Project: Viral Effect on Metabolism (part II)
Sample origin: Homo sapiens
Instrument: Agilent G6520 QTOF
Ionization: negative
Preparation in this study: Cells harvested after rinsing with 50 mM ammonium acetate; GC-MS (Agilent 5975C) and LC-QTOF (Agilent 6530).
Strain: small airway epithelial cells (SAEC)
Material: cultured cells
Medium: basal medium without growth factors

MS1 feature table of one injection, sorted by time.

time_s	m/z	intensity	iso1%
649	295.973	2.2e3	-
649	269.043	1.8e3	-
649	130.041	1.5e3	-
649	238.957	1.3e3	-
649	271.950	1.2e3	-
649	444.973	1.1e3	-
649	314.023	1.1e3	-
649	621.338	1.1e3	-
649	340.989	1.1e3	-
650	310.933	3.4e3	-
650	330.980	1.5e3	-
650	367.116	1.5e3	-
650	546.825	1.2e3	-
650	162.961	1.2e3	-
650	342.093	1.2e3	-
650	258.049	1.1e3	-
651	563.322	2.8e3	44
651	580.349	2.3e3	-
651	405.178	2.0e3	-
651	612.797	1.9e3	-
651	361.946	1.9e3	-
651	533.123	1.6e3	-
651	329.057	1.5e3	-
651	606.354	1.1e3	-
652	506.831	2.1e3	-
652	255.026	2.0e3	-
652	427.161	1.7e3	-
652	222.931	1.7e3	-
652	467.154	1.4e3	-
652	247.986	1.4e3	-
652	606.363	1.2e3	-
652	354.121	1.2e3	-
652	392.866	1.1e3	-
653	289.073	3.2e3	-
653	99.006	2.7e3	-
653	258.986	2.0e3	-
653	416.840	1.5e3	-
653	754.431	1.3e3	-
654	163.049	2.0e3	-
654	242.948	1.8e3	-
654	544.975	1.3e3	-
654	515.290	1.3e3	-
654	582.355	1.3e3	-
654	537.311	1.2e3	-
654	497.067	1.1e3	-
654	507.083	1.1e3	-
655	249.079	1.9e3	-
655	296.122	1.6e3	-
655	434.288	1.2e3	-
656	349.095	2.2e3	-
656	353.176	2.0e3	-
656	354.855	1.3e3	-
656	455.055	1.2e3	-
656	129.090	1.1e3	-
656	565.102	1.1e3	-
657	309.103	3.7e3	-
657	502.984	3.1e3	-
657	373.056	2.2e3	-
657	419.148	1.9e3	-
657	134.973	1.9e3	-
657	391.105	1.6e3	-
657	674.915	1.3e3	-
657	277.027	1.2e3	-
657	474.960	1.1e3	-
657	325.033	1.1e3	-
657	349.028	1.1e3	-
658	608.945	1.6e3	-
658	525.109	1.3e3	-
658	243.070	1.2e3	-
658	631.077	1.1e3	-
658	414.992	1.1e3	-
659	568.954	2.8e3	-
659	205.053	2.3e3	-
659	253.217	1.6e3	-
659	337.231	1.6e3	-
659	518.958	1.3e3	-
659	584.935	1.2e3	-
660	415.065	2.0e3	-
660	439.029	1.7e3	-
660	525.114	1.4e3	-
660	479.015	1.2e3	-
660	380.985	1.2e3	-
660	394.978	1.1e3	-
661	285.046	3.7e3	-
661	269.041	1.9e3	-
661	261.059	1.7e3	-
661	273.041	1.7e3	-
661	358.169	1.3e3	-
661	235.075	1.1e3	-
661	514.289	1.1e3	-
662	345.077	2.0e3	-
662	430.975	1.2e3	-
662	375.004	1.2e3	-
662	277.018	1.2e3	-
662	401.114	1.1e3	-
662	258.051	1.1e3	-
663	305.066	2.0e3	-
663	365.257	1.1e3	-
664	246.898	2.2e3	-
664	249.078	1.7e3	-
664	277.023	1.5e3	-
664	334.136	1.2e3	-
664	448.264	1.1e3	-
665	156.955	2.8e3	-
665	345.080	1.9e3	-
665	178.982	1.5e3	-
665	449.280	1.3e3	-
665	427.168	1.1e3	-
666	164.978	3.1e3	-
666	253.073	2.3e3	-
666	218.986	1.4e3	-
667	263.010	2.2e3	-
667	473.277	1.3e3	-
667	337.034	1.1e3	-
668	352.860	2.1e3	-
668	444.970	1.3e3	-
668	247.984	1.1e3	-
669	286.906	1.7e3	-
669	329.062	1.3e3	-
669	220.943	1.2e3	-
670	339.043	1.8e3	-
670	302.945	1.5e3	-
670	472.254	1.3e3	-
671	345.004	2.8e3	-
671	473.283	1.4e3	-
671	271.026	1.1e3	-
673	98.952	1.8e3	-
673	475.301	1.2e3	-
674	330.981	2.1e3	-
674	418.250	1.1e3	-
675	449.279	1.4e3	-
675	325.030	1.3e3	-
675	665.338	1.1e3	-
676	416.842	2.3e3	-
676	222.928	1.3e3	-
676	497.278	1.1e3	-
677	230.987	2.4e3	-
677	410.987	1.8e3	-
677	494.300	1.4e3	-
677	466.956	1.2e3	-
678	146.046	3.1e3	-
678	448.263	1.2e3	-
679	310.929	2.1e3	-
679	180.952	1.9e3	-
679	307.029	1.5e3	-
679	609.352	1.4e3	59
680	350.868	2.5e3	-
680	276.942	1.7e3	-
680	185.150	1.1e3	-
681	291.094	2.1e3	-
681	503.280	1.1e3	-
682	273.034	1.2e3	-
684	286.915	2.0e3	-
684	373.000	1.9e3	-
684	412.993	1.4e3	-
684	365.248	1.2e3	-
685	310.877	3.3e3	-
685	192.033	1.5e3	-
685	248.049	1.1e3	-
686	349.035	1.4e3	-
686	248.045	1.3e3	-
686	351.090	1.2e3	-
686	478.963	1.2e3	-
687	239.091	2.4e3	-
687	345.010	2.3e3	-
687	307.026	1.7e3	-
687	517.288	1.4e3	-
687	329.065	1.2e3	-
688	244.906	2.8e3	-
688	254.958	2.4e3	-
688	225.078	1.4e3	-
688	755.453	1.3e3	-
688	334.139	1.3e3	-
688	301.027	1.1e3	-
689	163.050	1.4e3	-
689	430.971	1.3e3	-
690	416.839	1.7e3	-
690	474.262	1.2e3	-
691	263.066	3.0e3	-
691	360.989	1.5e3	-
691	513.290	1.3e3	-
691	302.887	1.3e3	-
691	460.309	1.1e3	-
692	434.294	2.0e3	-
692	291.098	1.8e3	-
692	432.262	1.5e3	-
693	344.963	2.3e3	-
693	461.289	1.9e3	-
693	326.906	1.2e3	-
693	384.950	1.1e3	-
693	245.052	1.1e3	-
694	337.232	1.5e3	-
694	471.261	1.2e3	-
695	267.035	1.7e3	-
695	201.061	1.3e3	-
695	418.255	1.2e3	-
696	249.036	3.5e3	-
696	253.020	2.6e3	-
696	275.220	1.8e3	-
696	368.915	1.3e3	-
696	178.982	1.2e3	-
696	194.983	1.1e3	-
697	243.075	2.7e3	-
697	194.941	2.5e3	-
697	529.285	1.7e3	-
697	516.283	1.2e3	-
697	273.026	1.2e3	-
698	358.166	1.5e3	-
698	177.985	1.4e3	-
698	365.242	1.2e3	-
698	494.965	1.2e3	-
698	444.240	1.1e3	-
699	344.969	2.7e3	-
699	472.252	1.5e3	-
699	275.106	1.3e3	-
699	497.273	1.3e3	-
700	302.946	1.8e3	-
700	232.920	1.5e3	-
700	127.001	1.3e3	-
700	388.816	1.2e3	-
700	347.214	1.1e3	-
700	637.345	1.1e3	-
701	488.278	1.5e3	-
701	318.920	1.2e3	-
701	360.982	1.1e3	-
702	663.360	1.8e3	44
702	394.971	1.3e3	-
703	145.208	1.2e3	-
704	476.317	1.3e3	-
704	368.915	1.3e3	-
704	608.384	1.2e3	-
705	201.027	2.0e3	-
705	471.260	1.3e3	-
705	279.043	1.1e3	-
706	220.942	2.7e3	-
707	502.258	1.1e3	-
707	325.012	1.1e3	-
708	417.270	1.6e3	-
708	337.234	1.6e3	-
708	432.819	1.2e3	-
709	449.291	2.0e3	-
709	461.288	1.9e3	-
709	318.918	1.6e3	-
709	286.102	1.4e3	-
709	255.023	1.2e3	-
709	376.961	1.2e3	-
709	251.060	1.1e3	-
709	323.202	1.1e3	-
710	305.037	1.8e3	-
710	380.980	1.4e3	-
710	609.354	1.4e3	-
710	516.292	1.1e3	-
710	512.317	1.1e3	-
711	220.065	1.8e3	-
711	463.282	1.5e3	-
711	382.818	1.4e3	-
711	296.940	1.2e3	-
711	262.875	1.1e3	-
712	351.094	1.2e3	-
712	384.892	1.1e3	-
713	280.980	2.3e3	-
713	205.056	1.9e3	-
713	196.989	1.4e3	-
713	275.052	1.3e3	-
714	435.282	1.9e3	-
714	230.913	1.2e3	-
715	173.957	1.6e3	-
715	325.018	1.3e3	-
715	908.053	1.2e3	-
715	328.980	1.1e3	-
716	232.915	1.5e3	-
716	354.856	1.4e3	-
716	366.844	1.3e3	-
716	238.904	1.3e3	-
716	294.898	1.3e3	-
717	230.987	2.1e3	-
717	463.289	1.8e3	43
717	360.931	1.6e3	-
717	592.329	1.1e3	-
718	202.054	2.7e3	-
718	278.927	2.5e3	-
718	273.020	2.0e3	-
718	201.025	1.9e3	-
718	192.069	1.8e3	-
718	345.090	1.5e3	-
718	380.973	1.4e3	-
718	418.254	1.3e3	-
718	468.280	1.2e3	-
718	192.031	1.2e3	-
719	302.890	1.5e3	-
719	173.106	1.2e3	-
719	265.147	1.1e3	-
720	391.248	1.4e3	-
720	347.214	1.3e3	-
720	449.169	1.2e3	-
721	461.286	2.3e3	-
721	253.218	2.1e3	-
721	1034.985	2.0e3	-
721	1177.241	1.8e3	-
721	419.233	1.3e3	-
721	347.007	1.2e3	-
721	1062.021	1.2e3	-
722	204.966	1.9e3	-
722	270.930	1.9e3	-
722	305.041	1.7e3	-
722	357.219	1.3e3	-
722	320.994	1.3e3	-
723	291.102	1.8e3	-
723	302.887	1.4e3	-
723	196.927	1.2e3	-
723	302.944	1.2e3	-
724	94.981	2.9e3	-
724	254.881	1.5e3	-
726	211.065	1.7e3	-
727	246.982	2.2e3	-
727	165.023	1.5e3	-
727	325.021	1.4e3	-
728	302.890	1.6e3	-
728	114.980	1.1e3	-
729	463.285	2.2e3	-
729	236.916	1.7e3	-
729	446.250	1.2e3	-
730	291.098	1.6e3	-
730	292.912	1.2e3	-
731	192.957	3.4e3	-
731	114.926	1.8e3	-
731	263.045	1.6e3	-
731	505.271	1.5e3	-
731	512.312	1.1e3	-
732	230.913	1.7e3	-
732	196.987	1.4e3	-
732	276.855	1.3e3	-
733	214.939	3.2e3	-
733	245.044	3.2e3	-
733	261.058	1.8e3	-
733	188.903	1.6e3	-
733	391.243	1.3e3	-
733	165.027	1.2e3	-
733	490.289	1.2e3	-
733	445.262	1.2e3	-
733	255.021	1.1e3	-
734	253.075	2.1e3	-
734	531.285	2.0e3	-
734	391.247	1.5e3	-
734	339.039	1.1e3	-
736	271.084	2.1e3	-
736	501.266	1.2e3	-
736	468.270	1.1e3	-
736	583.342	1.1e3	57
737	205.053	2.0e3	-
737	494.297	1.7e3	-
737	347.213	1.5e3	-
737	609.358	1.3e3	-
737	158.997	1.3e3	-
738	235.181	1.9e3	-
738	204.965	1.3e3	-
738	275.051	1.2e3	-
738	462.277	1.2e3	-
738	460.298	1.1e3	-
739	232.916	1.6e3	-
739	399.144	1.2e3	-
740	136.937	2.6e3	-
740	502.250	1.4e3	-
740	262.074	1.4e3	-
740	486.249	1.1e3	-
740	501.274	1.1e3	-
740	317.096	1.1e3	-
741	151.027	2.3e3	-
741	475.299	1.5e3	-
742	210.914	2.4e3	-
742	513.296	1.9e3	-
742	490.279	1.4e3	-
742	491.278	1.2e3	-
743	488.281	3.0e3	-
743	165.037	2.1e3	-
743	246.981	1.2e3	-
744	230.988	2.3e3	-
744	444.244	1.7e3	-
744	780.022	1.1e3	-
745	565.314	1.1e3	-
746	472.256	1.5e3	-
746	253.216	1.3e3	-
746	352.864	1.2e3	-
746	380.975	1.2e3	-
747	503.277	2.3e3	-
747	308.100	1.9e3	-
747	637.343	1.9e3	40
747	211.071	1.3e3	-
747	477.320	1.1e3	-
748	217.002	2.6e3	-
748	365.235	1.6e3	-
748	446.253	1.3e3	-
748	537.336	1.3e3	-
748	281.248	1.2e3	-
749	476.326	1.8e3	-
749	178.982	1.3e3	-
749	545.292	1.1e3	-
750	511.322	3.6e3	-
751	513.294	2.1e3	-
751	345.088	2.0e3	-
